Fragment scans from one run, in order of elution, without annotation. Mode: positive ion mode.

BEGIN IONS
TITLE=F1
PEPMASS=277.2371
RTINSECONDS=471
96.0873 330
105.0679 430
119.0834 445
135.1139 480
139.1478 275
151.1080 320
153.1476 345
159.1176 280
224.1766 345
229.0956 280
241.1925 360
259.2050 445
275.1620 999
275.2046 355
END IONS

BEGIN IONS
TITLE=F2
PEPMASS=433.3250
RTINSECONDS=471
181.0760 265
235.1295 999
259.0805 270
287.6900 290
307.1872 374
333.1656 265
363.2516 520
385.2284 994
387.2489 779
391.2191 305
416.2371 330
430.3817 404
431.2751 704
431.3510 270
END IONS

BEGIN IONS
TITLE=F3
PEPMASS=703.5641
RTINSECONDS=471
223.1290 35
234.1586 29
235.1300 420
236.1334 38
237.1331 11
275.1617 60
343.2269 25
345.2389 42
346.2462 23
361.2353 16
363.2507 999
364.2528 218
365.2554 28
END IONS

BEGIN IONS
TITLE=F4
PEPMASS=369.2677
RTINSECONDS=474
145.1013 722
148.1189 482
151.1006 490
155.0820 713
157.1018 669
159.0749 660
165.0892 490
171.1136 535
187.1480 508
201.1602 713
253.2080 508
271.1821 500
281.1422 999
313.1777 553
END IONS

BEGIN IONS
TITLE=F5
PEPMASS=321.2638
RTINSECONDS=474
107.0852 144
147.1171 190
159.1158 218
179.1421 314
181.1209 154
199.1353 218
205.1595 149
241.1927 214
259.2082 144
275.1989 259
276.2083 146
277.2153 999
278.2164 248
319.2214 298
END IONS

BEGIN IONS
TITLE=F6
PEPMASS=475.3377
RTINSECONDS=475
234.1566 177
235.1285 999
274.1887 460
275.1590 925
275.1905 304
276.1623 274
315.1932 766
316.1917 235
317.1947 163
343.2254 290
345.2416 193
361.2388 161
429.2979 403
473.3441 301
END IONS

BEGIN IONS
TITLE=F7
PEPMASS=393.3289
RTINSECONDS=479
137.0619 117
165.1293 140
194.1217 98
261.1810 98
291.1851 122
319.2599 99
329.2482 132
347.2593 999
348.2617 323
365.2995 425
366.3028 111
375.2935 114
391.2485 364
391.2792 134
END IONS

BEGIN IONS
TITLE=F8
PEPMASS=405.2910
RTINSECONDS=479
235.0805 148
245.1538 151
247.1665 209
259.1982 135
275.1602 999
276.1667 159
277.2140 148
281.1784 192
292.1833 127
317.2015 192
345.2390 223
346.2442 231
363.2491 277
403.2814 203
END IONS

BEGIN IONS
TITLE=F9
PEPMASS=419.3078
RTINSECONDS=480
234.1576 474
235.1302 836
236.1331 179
247.1301 83
274.1871 277
275.1617 999
276.1664 310
291.1986 173
299.1878 83
338.1939 85
343.2202 151
345.2373 363
361.2351 117
417.2721 83
END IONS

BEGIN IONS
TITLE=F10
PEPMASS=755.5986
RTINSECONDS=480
219.0973 178
345.2394 999
346.2407 216
347.2445 49
349.2100 36
369.2320 44
387.2498 226
388.2488 69
389.2616 137
390.2721 52
415.2805 48
416.2819 51
433.2929 269
434.2960 78
END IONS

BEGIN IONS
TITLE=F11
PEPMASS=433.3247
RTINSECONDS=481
175.1117 164
178.0987 137
217.1183 192
258.1599 338
319.1853 244
320.1921 161
347.2140 268
348.2236 132
369.2439 118
387.2481 267
415.2809 999
416.2839 408
417.2888 189
431.2761 421
END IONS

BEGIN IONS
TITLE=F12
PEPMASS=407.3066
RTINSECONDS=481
145.1000 181
234.1593 783
235.1631 247
266.1515 189
275.1610 999
278.2174 164
295.1897 174
345.2374 497
346.2449 229
347.2530 229
349.2079 176
363.2485 281
364.2498 363
405.2586 989
END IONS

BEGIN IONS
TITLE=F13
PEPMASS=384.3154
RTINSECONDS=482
138.0632 185
159.1155 173
161.0944 153
167.0679 652
179.0663 999
219.0982 950
220.1083 181
252.0945 171
255.1716 622
259.1292 271
321.2432 224
331.2650 302
345.2424 271
369.2398 613
END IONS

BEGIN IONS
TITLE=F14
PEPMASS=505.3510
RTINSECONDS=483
234.1571 100
235.1307 783
236.1333 112
274.1893 183
275.1613 408
276.1656 117
315.1909 609
316.1936 149
343.2219 245
345.2384 120
389.2618 121
390.2682 112
459.3063 999
460.3092 322
END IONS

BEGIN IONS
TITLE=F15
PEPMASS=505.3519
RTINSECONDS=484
234.1593 245
235.1297 819
236.1328 158
274.1903 248
275.1613 573
276.1672 120
315.1913 560
316.1986 114
343.2234 195
344.2344 123
345.2352 190
389.2638 243
459.3069 999
460.3126 391
END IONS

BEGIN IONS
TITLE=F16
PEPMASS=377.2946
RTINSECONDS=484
143.0695 454
145.0304 446
151.1227 421
195.1239 405
203.1011 405
221.0294 429
252.0470 479
274.1627 495
297.2186 462
331.1640 421
338.3878 512
346.2077 413
374.2770 999
375.2184 842
END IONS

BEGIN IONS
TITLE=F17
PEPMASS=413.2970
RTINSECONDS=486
206.1257 623
207.0971 775
223.1409 313
245.1482 295
246.1539 330
247.1302 999
248.1327 318
286.1888 498
287.1598 412
303.1912 346
327.1922 964
328.1988 308
345.2345 473
395.2567 496
END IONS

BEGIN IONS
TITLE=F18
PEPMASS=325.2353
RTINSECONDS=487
121.1008 139
125.0946 131
147.1127 135
173.1310 184
199.1276 118
217.1427 121
231.2105 154
246.2299 138
259.2052 116
277.2155 999
278.2216 274
305.2441 151
323.1933 134
323.2521 227
END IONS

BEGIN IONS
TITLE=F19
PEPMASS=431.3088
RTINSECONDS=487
218.1281 413
219.0989 175
259.1281 999
260.1298 368
279.1541 262
369.2417 211
370.2375 283
371.2563 293
387.2462 886
388.2538 243
415.2730 202
416.2834 180
429.2525 279
429.2990 329
END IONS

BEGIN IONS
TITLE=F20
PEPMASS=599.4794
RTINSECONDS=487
288.1662 61
301.1460 76
319.1044 63
319.1938 667
320.1925 151
321.2231 60
321.7404 56
337.2048 999
338.2074 190
339.2098 58
355.2148 67
373.2709 62
415.2528 61
597.3332 71
END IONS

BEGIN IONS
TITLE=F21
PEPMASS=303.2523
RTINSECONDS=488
105.0700 824
119.0890 527
123.1142 549
131.0897 593
135.1165 999
149.1343 626
175.1490 549
179.2278 593
181.0440 527
185.1287 549
207.1712 769
208.1864 604
301.1290 856
301.2082 856
END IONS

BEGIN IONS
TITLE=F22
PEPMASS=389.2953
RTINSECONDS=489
179.0674 232
220.1049 88
251.1617 200
260.1766 100
263.1612 999
264.1657 221
291.1886 212
301.1797 88
304.1960 117
325.2084 134
329.2487 89
371.2559 245
372.2614 97
387.2470 183
END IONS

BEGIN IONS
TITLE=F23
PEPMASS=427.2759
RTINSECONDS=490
135.1165 313
179.1080 319
215.0791 301
219.0960 999
227.1452 295
259.1295 391
291.0958 343
301.1384 885
303.2459 325
331.2620 397
334.1585 470
345.2347 325
357.2095 337
425.2832 795
END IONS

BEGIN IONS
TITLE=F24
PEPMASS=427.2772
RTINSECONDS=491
108.0030 323
131.0828 303
153.0590 288
167.1051 388
189.0919 293
193.1565 353
219.0987 999
285.2247 273
301.1382 388
302.1483 313
331.2631 540
349.2673 308
385.0406 298
425.2849 984
END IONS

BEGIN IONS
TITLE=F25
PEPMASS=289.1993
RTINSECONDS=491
102.0928 642
117.0660 618
133.0641 666
140.1073 582
146.1253 559
158.0276 582
161.1322 559
245.1537 571
253.1824 630
273.1882 571
275.1323 559
286.3146 844
287.2347 999
287.3189 808
END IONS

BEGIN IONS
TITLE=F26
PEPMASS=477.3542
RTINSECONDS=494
117.0682 650
147.9859 581
188.0400 650
232.1026 581
239.0911 604
251.2137 593
263.2034 685
325.2016 616
389.2932 720
392.2395 941
402.7971 709
416.2756 627
474.2910 999
475.3097 918
END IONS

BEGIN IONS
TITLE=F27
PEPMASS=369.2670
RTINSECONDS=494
111.0835 545
119.0835 545
121.0975 646
137.0526 535
164.9155 545
176.1481 585
213.1282 535
269.2165 636
303.2330 999
307.2373 777
309.2112 555
327.2300 696
331.2566 656
367.2245 979
END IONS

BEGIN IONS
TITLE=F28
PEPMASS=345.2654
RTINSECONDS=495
63.9501 102
107.0827 87
119.0881 237
147.1194 88
151.1130 79
157.1009 88
165.1277 79
189.1632 84
201.1461 80
243.1717 90
266.2274 95
279.2274 118
303.2229 118
343.2225 999
END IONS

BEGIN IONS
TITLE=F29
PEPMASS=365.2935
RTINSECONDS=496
149.0928 410
179.1029 96
193.1204 80
222.1590 504
223.1605 152
237.1463 127
251.1604 155
263.1614 999
264.1636 178
277.1772 79
291.1912 164
347.2552 303
348.2580 165
363.2510 98
END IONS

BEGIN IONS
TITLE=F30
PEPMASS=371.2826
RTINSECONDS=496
115.0573 122
139.1151 91
163.1562 90
197.1194 88
223.1351 95
247.0739 122
267.2133 91
305.1619 102
313.1182 109
314.2954 88
327.2284 218
332.9266 88
368.4215 134
369.2400 999
END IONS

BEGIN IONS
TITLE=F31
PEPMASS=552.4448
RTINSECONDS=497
156.1222 309
169.1022 320
182.0979 315
198.1265 475
235.1353 293
290.2138 315
326.2072 602
353.2250 348
365.2681 337
374.1309 287
496.3433 458
524.3702 999
524.4227 298
525.3736 436
END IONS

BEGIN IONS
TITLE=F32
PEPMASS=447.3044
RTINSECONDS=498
107.9700 224
125.0600 186
135.9483 196
203.1069 190
245.2381 207
267.1544 999
268.1597 257
299.1588 346
345.2029 901
346.2068 271
361.2794 186
365.2693 203
421.0927 183
431.1197 193
END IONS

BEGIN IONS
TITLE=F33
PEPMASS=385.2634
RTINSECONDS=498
121.0635 186
189.1057 200
200.1062 203
205.0799 251
219.1024 227
220.0998 207
221.1135 999
263.1658 293
303.1873 389
327.2272 313
333.2774 251
343.2285 289
370.2497 262
383.2116 231
END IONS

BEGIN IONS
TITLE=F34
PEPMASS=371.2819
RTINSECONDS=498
131.0852 114
140.0438 91
142.0740 174
143.1291 98
165.0689 102
169.0981 205
195.0490 93
212.1561 93
247.1302 95
303.7106 91
325.7222 95
327.2321 133
369.2395 999
369.2994 146
END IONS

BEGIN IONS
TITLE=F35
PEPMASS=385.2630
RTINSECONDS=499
142.0219 359
177.0950 340
193.0863 366
199.1503 366
219.0948 496
221.1114 999
229.1260 346
259.1353 594
303.1889 366
324.2764 346
327.2292 379
342.1875 366
369.2391 464
383.2485 705
END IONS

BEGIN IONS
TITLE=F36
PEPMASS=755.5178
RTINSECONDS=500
177.1253 105
251.1633 95
263.1592 214
273.0308 121
365.2652 999
366.2682 371
369.2409 304
370.2406 158
391.1920 83
412.2878 81
413.1839 331
413.2651 487
414.1909 167
414.2671 85
END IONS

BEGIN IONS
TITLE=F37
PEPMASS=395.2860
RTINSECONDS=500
143.0649 228
149.0895 203
163.1595 278
172.0051 232
177.1268 220
181.1271 191
191.1830 195
235.1312 232
271.1563 195
323.2488 203
349.2402 207
366.2666 195
393.2096 800
393.2399 999
END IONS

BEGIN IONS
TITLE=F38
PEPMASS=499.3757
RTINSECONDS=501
119.0857 500
124.1150 490
153.0567 617
191.1142 568
191.1472 529
221.1361 509
226.9461 666
234.1353 500
257.1911 774
291.1909 509
365.2644 999
366.2705 764
467.3039 852
482.2330 548
END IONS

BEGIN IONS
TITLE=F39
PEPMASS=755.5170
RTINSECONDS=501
110.0336 56
177.1226 89
223.1411 61
245.1131 71
273.0267 74
285.1422 58
365.2651 999
366.2692 164
369.2385 251
370.2346 86
413.1843 465
413.2627 197
414.1921 126
414.2721 65
END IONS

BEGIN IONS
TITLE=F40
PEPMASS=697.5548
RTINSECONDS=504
235.1299 320
236.1315 82
281.1160 43
345.2355 85
355.2259 833
356.2288 186
357.2221 121
359.2166 39
363.2479 37
365.1401 38
365.2642 999
366.2698 192
369.2486 51
386.2335 59
END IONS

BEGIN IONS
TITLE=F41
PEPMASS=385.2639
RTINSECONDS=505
133.1014 53
149.0457 50
152.0811 71
167.0654 57
180.0745 213
205.0835 62
206.0905 97
219.0991 160
255.1692 50
309.1587 74
327.2285 999
328.2320 328
383.2230 58
383.2558 110
END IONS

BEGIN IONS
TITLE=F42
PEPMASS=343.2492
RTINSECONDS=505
109.0645 487
109.1019 768
140.9873 606
147.1229 461
155.1035 999
155.1315 470
173.1151 615
191.1004 487
201.1456 786
261.2345 487
279.2282 854
307.2826 461
308.7949 521
341.2012 581
END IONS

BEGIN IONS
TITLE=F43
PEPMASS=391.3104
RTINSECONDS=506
149.0236 74
152.0632 52
175.0090 60
233.0332 74
251.0450 999
252.0471 97
253.0527 76
278.1776 57
308.1937 56
327.2380 57
328.2334 62
329.2321 69
389.1753 61
389.2610 145
END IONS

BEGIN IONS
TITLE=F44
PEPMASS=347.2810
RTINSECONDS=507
105.0714 84
119.0857 65
133.0978 73
171.1127 66
187.1541 83
205.1560 66
209.1523 62
239.2365 80
247.2066 91
301.2150 71
303.2278 192
304.2308 111
307.2652 66
345.2390 999
END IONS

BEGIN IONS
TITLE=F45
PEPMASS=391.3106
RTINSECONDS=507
153.0703 105
215.0354 94
233.0349 90
251.0466 999
252.0454 244
293.1877 77
307.1910 88
313.2233 125
325.2087 119
328.2327 96
329.2347 118
343.2373 73
369.1973 72
389.2592 110
END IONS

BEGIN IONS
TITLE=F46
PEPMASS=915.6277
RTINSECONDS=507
148.0900 477
159.0751 430
163.0807 430
229.1229 700
311.1985 407
321.9477 423
343.2189 500
347.2589 461
417.2994 484
485.2881 400
529.8781 477
636.0191 423
678.0142 600
789.9832 999
END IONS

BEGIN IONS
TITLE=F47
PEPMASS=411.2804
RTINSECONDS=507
193.0752 256
195.0768 170
205.0815 937
206.0842 174
231.1062 205
250.1645 170
273.0262 565
281.2395 306
313.1393 186
323.2165 174
333.2425 174
351.1426 170
351.2288 999
387.1679 186
END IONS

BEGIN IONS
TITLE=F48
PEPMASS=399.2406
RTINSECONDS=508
155.0871 766
199.0688 766
205.1854 698
219.0960 999
241.1850 684
241.8715 561
251.1790 602
313.1358 684
321.2396 712
327.2107 602
331.1027 630
333.2413 876
361.1696 684
378.2647 630
END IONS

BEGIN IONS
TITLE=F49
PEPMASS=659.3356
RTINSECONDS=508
162.0835 80
201.0870 92
232.1239 88
251.0908 89
261.1476 79
333.2392 165
347.2485 144
349.2042 106
349.2420 86
351.2260 999
352.2265 212
361.2238 100
639.3115 160
657.3388 154
END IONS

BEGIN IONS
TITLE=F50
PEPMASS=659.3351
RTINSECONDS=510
93.0703 132
163.0781 135
163.1112 162
207.0682 164
226.9503 225
235.1382 132
246.1176 157
333.2379 724
334.2449 502
347.2543 345
348.2616 181
351.2270 999
352.2345 166
471.1065 137
END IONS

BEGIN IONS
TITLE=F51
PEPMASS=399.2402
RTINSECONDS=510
145.0976 250
151.1155 264
170.1026 391
185.0638 259
298.2043 245
323.3596 269
325.7078 236
331.2766 207
333.2380 999
365.1554 236
383.2545 377
397.1577 222
397.2382 226
397.2534 316
END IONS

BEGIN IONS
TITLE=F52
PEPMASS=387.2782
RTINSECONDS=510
99.0773 48
106.0760 52
112.0419 52
246.1208 54
323.1915 50
327.2276 999
328.2280 199
330.1872 49
345.2110 109
363.2278 87
385.1808 84
385.2372 126
385.2796 53
387.2840 84
END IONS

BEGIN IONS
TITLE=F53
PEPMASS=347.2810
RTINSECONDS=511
149.0992 189
170.1545 146
181.1218 137
184.1635 143
207.1731 262
215.1610 189
245.0045 161
251.2012 143
301.2430 143
303.2323 231
311.2478 143
331.2668 140
345.1542 225
345.2382 999
END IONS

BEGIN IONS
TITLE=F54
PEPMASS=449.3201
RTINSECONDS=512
135.1166 418
137.0620 360
147.1230 360
148.1185 442
153.0026 360
153.9690 410
155.0698 524
218.1251 393
219.0961 459
240.1262 360
287.7748 459
393.2082 459
406.2274 532
447.3148 999
END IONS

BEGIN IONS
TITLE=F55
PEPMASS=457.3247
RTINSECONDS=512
107.0868 772
129.0879 818
131.0009 802
147.1109 757
258.0249 712
267.2688 999
288.1353 726
315.1534 741
321.2426 802
413.1810 924
425.1247 726
426.9937 741
454.7939 741
455.2678 968
END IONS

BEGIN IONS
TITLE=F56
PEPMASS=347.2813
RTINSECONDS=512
129.9894 89
133.1035 88
139.1199 99
145.1039 111
187.1189 91
195.1158 94
199.1530 88
203.0787 88
213.1208 115
226.2162 130
259.1995 161
301.2293 132
303.2334 116
345.2373 999
END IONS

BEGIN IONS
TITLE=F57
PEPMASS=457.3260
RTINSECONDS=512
147.1158 513
161.0945 567
167.0693 621
179.0670 621
190.1280 513
288.1379 972
289.1471 432
307.1992 495
349.2028 558
350.2597 531
413.1818 558
414.1766 999
418.7482 486
441.3362 576
END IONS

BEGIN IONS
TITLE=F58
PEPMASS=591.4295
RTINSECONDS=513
223.1339 244
224.1398 135
235.1301 313
275.1620 425
315.1924 413
316.1931 192
344.2312 149
345.2403 418
395.2679 125
435.3033 132
545.3802 999
546.3839 280
547.3807 147
589.4006 129
END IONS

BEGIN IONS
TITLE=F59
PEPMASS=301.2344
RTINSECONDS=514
55.0812 516
129.0721 516
131.0852 526
168.0971 591
170.1026 516
173.1371 602
193.1306 526
213.1632 548
215.1785 516
257.0286 612
257.1935 999
258.2489 785
299.0885 526
299.1570 977
END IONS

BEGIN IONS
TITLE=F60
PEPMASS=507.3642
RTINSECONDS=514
110.0352 85
121.0723 90
170.1545 224
207.1112 85
223.1798 91
234.1549 145
235.1301 999
253.1384 93
291.1908 205
345.2296 99
347.2477 112
349.2349 109
461.3258 158
462.3331 109
END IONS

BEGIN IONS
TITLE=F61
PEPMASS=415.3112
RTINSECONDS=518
206.1258 312
235.1281 202
246.1577 288
247.1275 465
255.1716 174
273.0250 198
275.1654 194
286.1867 163
287.1606 999
288.1646 226
347.2546 243
397.2683 289
413.1884 262
413.2661 183
END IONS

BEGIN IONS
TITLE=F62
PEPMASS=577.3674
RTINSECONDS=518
215.1463 274
235.1382 194
263.1601 295
275.1602 271
275.1941 218
301.2084 569
331.1788 277
359.2123 224
361.2335 999
362.2400 221
528.3723 206
531.3707 215
532.3604 215
575.3827 357
END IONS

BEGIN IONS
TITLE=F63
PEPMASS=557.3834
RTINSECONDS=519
135.0819 90
203.1017 117
219.0975 84
234.1587 72
235.1282 218
275.1730 76
301.2100 999
302.2167 307
303.2193 93
347.1794 175
375.2134 92
482.3213 90
511.3389 108
555.3600 72
END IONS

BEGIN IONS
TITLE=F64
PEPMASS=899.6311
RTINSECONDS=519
217.1152 527
291.1586 424
297.1791 539
301.2122 527
311.1600 436
331.1571 442
345.1954 430
359.2110 551
431.2542 999
432.2542 460
463.2454 563
469.3138 418
499.3186 702
897.5427 890
END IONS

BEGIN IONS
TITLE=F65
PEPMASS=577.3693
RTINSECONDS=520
219.0990 65
223.1282 65
263.1602 151
275.1985 108
301.2106 999
302.2122 174
343.2217 71
346.2821 62
361.2326 511
361.8319 71
362.2349 108
443.2298 66
531.3523 65
575.3081 182
END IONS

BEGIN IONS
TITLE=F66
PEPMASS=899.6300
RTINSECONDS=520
229.1212 329
257.1545 374
315.1993 351
333.1991 364
385.2313 338
409.2652 342
415.2654 324
431.2563 999
445.2335 364
451.2333 351
499.3145 455
599.3658 378
779.4947 405
897.5475 680
END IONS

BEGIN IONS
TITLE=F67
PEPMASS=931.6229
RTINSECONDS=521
229.1201 813
245.1169 410
295.1260 999
296.1328 536
297.1849 506
313.1769 443
329.1725 480
363.1907 786
409.2731 400
463.2453 776
529.2885 426
531.2994 490
611.3612 433
929.5334 613
END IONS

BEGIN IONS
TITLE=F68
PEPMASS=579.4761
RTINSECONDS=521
217.1592 28
275.1634 35
285.1488 27
301.2103 999
302.2139 225
303.2269 63
327.2267 31
361.2327 196
362.2346 33
384.2329 28
445.2313 29
576.3207 39
577.3202 222
577.3787 29
END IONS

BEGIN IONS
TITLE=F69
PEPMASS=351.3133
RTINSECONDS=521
151.0735 159
245.1716 154
257.2231 157
302.2593 148
303.2645 999
304.2693 150
305.2036 223
305.2448 348
306.2488 157
333.2823 210
334.2775 179
349.1785 410
349.2379 181
349.2679 216
END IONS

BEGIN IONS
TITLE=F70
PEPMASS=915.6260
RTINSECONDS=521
207.1031 358
229.1161 866
243.1301 389
295.1303 355
327.1619 370
363.1925 435
373.2231 381
447.2531 397
464.2429 438
531.2983 370
547.2928 438
677.9857 713
789.9863 999
913.5423 526
END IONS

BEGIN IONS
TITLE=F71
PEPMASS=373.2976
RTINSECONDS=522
92.0537 56
133.0978 61
175.1144 55
189.1687 62
225.1760 56
237.1841 58
255.1782 59
257.1816 62
290.7531 58
329.2427 84
333.2680 82
357.2791 57
371.1629 185
371.2528 999
END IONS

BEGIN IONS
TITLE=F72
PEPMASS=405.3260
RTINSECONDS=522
105.0680 177
137.0596 164
193.1167 173
235.1306 177
250.1740 222
251.0453 507
277.1760 231
277.2077 234
291.1299 170
293.2115 173
317.2070 353
357.2393 324
386.2719 180
403.2801 999
END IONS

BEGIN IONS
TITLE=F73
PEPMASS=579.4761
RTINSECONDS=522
202.1496 25
235.1263 27
263.1560 40
275.1578 25
275.1980 25
276.2054 30
301.2108 999
302.2116 158
325.2061 31
327.2300 39
361.2332 71
362.2297 26
531.3712 29
577.3232 95
END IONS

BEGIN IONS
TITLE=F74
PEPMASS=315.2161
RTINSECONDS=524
54.9705 295
119.0902 307
121.0987 289
145.1026 301
149.0969 289
155.0997 367
176.9893 301
205.1970 337
231.1761 343
285.2117 307
295.1958 999
313.1382 319
313.1716 445
313.2052 891
END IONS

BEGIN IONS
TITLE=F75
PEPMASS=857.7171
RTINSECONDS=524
135.1144 113
137.0575 94
263.1553 106
283.1808 90
301.2093 999
301.2501 91
302.2135 507
362.2447 94
431.2682 113
577.3265 164
579.3189 108
736.3950 90
854.4899 87
855.5118 85
END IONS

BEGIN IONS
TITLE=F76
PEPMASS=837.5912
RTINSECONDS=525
161.0606 331
189.0887 999
235.0937 331
261.1079 327
289.1371 422
290.1485 336
295.1129 430
345.1689 442
357.2013 311
399.2910 323
447.3120 405
803.5465 319
833.5462 373
835.5582 536
END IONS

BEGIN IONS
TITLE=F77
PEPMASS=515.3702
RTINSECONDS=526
137.1309 81
234.1553 78
235.1302 87
239.2360 999
240.2376 201
257.2462 579
258.2486 131
274.1888 61
275.1602 219
275.2580 86
276.1645 90
299.1611 54
315.1926 211
343.2260 79
END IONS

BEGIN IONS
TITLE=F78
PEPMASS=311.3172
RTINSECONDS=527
97.1003 957
111.1154 636
113.1317 391
123.1161 999
127.1174 433
151.1494 538
153.1645 615
247.2444 405
265.2535 594
267.1966 398
267.2701 852
295.3001 671
309.1300 664
309.2020 747
END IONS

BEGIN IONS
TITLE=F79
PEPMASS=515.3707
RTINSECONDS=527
234.1575 358
235.1293 551
239.2348 212
240.2439 101
257.2450 245
274.1939 106
275.1590 999
315.1910 252
316.1937 124
337.2467 102
343.2219 219
345.2337 127
443.2307 100
469.3279 130
END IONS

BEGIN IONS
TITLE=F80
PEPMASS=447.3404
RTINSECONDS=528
133.0610 112
233.1505 85
234.1576 776
235.1295 999
235.1589 163
236.1320 166
274.1894 702
275.1602 514
275.1935 230
306.1776 80
343.2222 202
344.2308 202
345.2385 140
361.2354 106
END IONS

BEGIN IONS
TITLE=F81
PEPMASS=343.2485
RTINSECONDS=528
131.0854 999
144.1000 568
161.1351 592
169.0980 580
201.2539 592
236.2904 580
247.1682 679
267.2615 555
280.2364 518
295.2533 543
301.0949 654
313.2057 555
341.2003 604
341.2649 555
END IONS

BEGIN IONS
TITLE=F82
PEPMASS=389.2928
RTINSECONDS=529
178.0952 151
192.1290 110
224.1504 108
247.1287 125
259.1276 116
261.1396 114
263.1637 108
273.1478 224
318.2739 107
329.2411 103
337.2401 139
349.2425 116
351.2854 926
387.2475 999
END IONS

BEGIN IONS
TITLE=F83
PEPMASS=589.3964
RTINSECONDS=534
119.0884 189
153.1312 123
208.1528 127
221.1133 131
275.1601 120
276.1677 133
285.3046 107
353.2069 150
397.1972 999
398.2002 142
398.2467 163
473.3284 120
587.3500 112
587.3886 110
END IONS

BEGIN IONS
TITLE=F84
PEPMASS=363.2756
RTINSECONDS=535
155.1075 203
189.1256 216
199.1229 216
217.0252 212
241.1118 250
249.1813 207
250.1844 207
303.3027 267
339.2171 275
343.2152 254
345.1770 220
361.1484 237
361.1738 258
361.2326 999
END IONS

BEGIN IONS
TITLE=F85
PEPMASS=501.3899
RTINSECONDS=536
111.1154 623
113.0600 811
165.0952 811
183.0990 594
184.8887 637
189.0874 637
193.1230 623
226.9603 796
235.1239 608
261.1488 608
306.7017 782
349.2629 623
350.2423 623
485.3911 999
END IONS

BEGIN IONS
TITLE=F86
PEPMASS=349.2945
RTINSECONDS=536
109.1004 390
121.1035 314
182.1067 283
203.1305 264
207.1746 735
222.1562 283
241.1953 283
263.1980 270
291.2296 289
302.2467 289
303.2345 339
305.2446 415
333.2560 308
347.2530 999
END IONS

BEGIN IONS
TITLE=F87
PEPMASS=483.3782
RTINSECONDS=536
183.0678 218
235.1332 196
249.1868 186
255.2387 189
257.1508 203
327.2249 214
333.2112 200
339.1933 410
441.1299 264
441.3104 189
443.3543 228
480.5508 239
481.2600 999
481.5493 203
END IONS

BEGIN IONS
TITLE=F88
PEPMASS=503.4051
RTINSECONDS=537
133.0685 560
146.0647 527
185.1160 494
211.1032 637
275.1006 593
302.2268 538
315.2041 505
321.2088 538
352.2599 516
365.2709 516
463.3220 845
464.3280 615
489.3097 647
501.3506 999
END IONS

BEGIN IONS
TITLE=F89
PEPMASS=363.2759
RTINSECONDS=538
119.0883 186
143.0844 182
151.0353 246
226.9571 182
235.1277 333
250.1528 194
255.1727 178
284.2722 186
285.9085 242
305.2373 178
325.2027 178
337.2846 186
339.2207 357
361.2344 999
END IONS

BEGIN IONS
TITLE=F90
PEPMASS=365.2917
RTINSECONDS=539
131.0863 74
158.9592 98
169.0847 85
191.1397 75
234.1788 88
273.2322 77
303.3130 78
305.2424 176
306.2458 93
319.2249 85
329.2454 83
347.2839 85
363.1637 112
363.2489 999
END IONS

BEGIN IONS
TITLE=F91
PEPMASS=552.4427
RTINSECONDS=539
92.9517 504
192.1176 522
207.0947 891
305.2465 891
312.9786 549
315.2075 594
352.2207 603
353.2302 495
479.3159 540
506.3557 765
524.3696 693
525.3845 765
535.5203 567
550.6362 999
END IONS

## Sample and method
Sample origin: Cyanobacteria
Acquired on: maXis
Preparation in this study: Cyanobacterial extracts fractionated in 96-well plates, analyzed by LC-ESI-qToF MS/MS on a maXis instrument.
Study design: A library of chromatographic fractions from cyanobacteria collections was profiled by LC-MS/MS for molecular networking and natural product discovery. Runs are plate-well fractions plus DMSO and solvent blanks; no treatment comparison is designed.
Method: LC-ESI-qToF MS/MS, maXis
Data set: Cyanobacteria
